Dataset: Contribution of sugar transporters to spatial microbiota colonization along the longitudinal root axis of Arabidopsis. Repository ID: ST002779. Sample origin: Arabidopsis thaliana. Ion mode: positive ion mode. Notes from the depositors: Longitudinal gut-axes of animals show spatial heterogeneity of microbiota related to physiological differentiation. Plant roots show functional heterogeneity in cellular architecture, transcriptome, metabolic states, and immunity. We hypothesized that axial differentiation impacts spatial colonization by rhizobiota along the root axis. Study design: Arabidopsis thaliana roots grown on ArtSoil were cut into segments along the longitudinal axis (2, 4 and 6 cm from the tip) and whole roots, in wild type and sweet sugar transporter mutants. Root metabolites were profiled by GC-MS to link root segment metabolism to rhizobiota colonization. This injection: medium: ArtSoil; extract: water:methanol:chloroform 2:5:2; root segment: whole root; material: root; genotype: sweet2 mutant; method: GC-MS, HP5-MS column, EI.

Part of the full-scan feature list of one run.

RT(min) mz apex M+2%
16.01 383.1 4.4e3 17
16.05 308.1 8.0e3 14
16.05 146.1 3.5e3 -
16.10 217.1 6.9e3 -
16.10 361.2 4.0e3 23
16.10 204.1 3.5e3 -
16.22 245.0 1.7e3 19
16.24 133.0 1.0e4 -
16.24 103.0 8.3e3 -
16.24 441.2 6.8e3 26
16.24 456.2 5.6e3 -
16.24 432.2 1.0e4 -
16.24 129.0 9.7e3 -
16.24 320.1 8.9e3 7
16.24 367.1 7.4e3 29
16.24 291.1 6.2e3 -
16.24 293.1 3.7e3 -
16.24 507.3 3.6e3 -
16.24 382.1 2.4e3 -
16.24 292.1 2.1e3 -
16.24 190.0 2.1e3 -
16.24 206.0 2.0e3 -
16.24 230.1 1.9e3 -
16.24 243.0 1.9e3 -
16.25 433.2 8.5e3 20
16.25 205.0 5.2e3 -
16.25 393.2 4.3e3 22
16.25 189.0 2.6e3 -
16.25 143.0 2.5e3 -
16.25 343.0 2.2e3 -
16.26 221.1 1.4e4 16
16.26 326.9 1.8e3 -
16.26 283.0 2.5e3 -
16.26 281.0 1.2e4 -
16.26 429.1 4.6e3 -
16.26 282.0 4.1e3 -
16.26 341.0 3.9e3 -
16.26 415.0 2.8e3 -
16.26 295.0 2.8e3 21
16.26 503.1 2.6e3 -
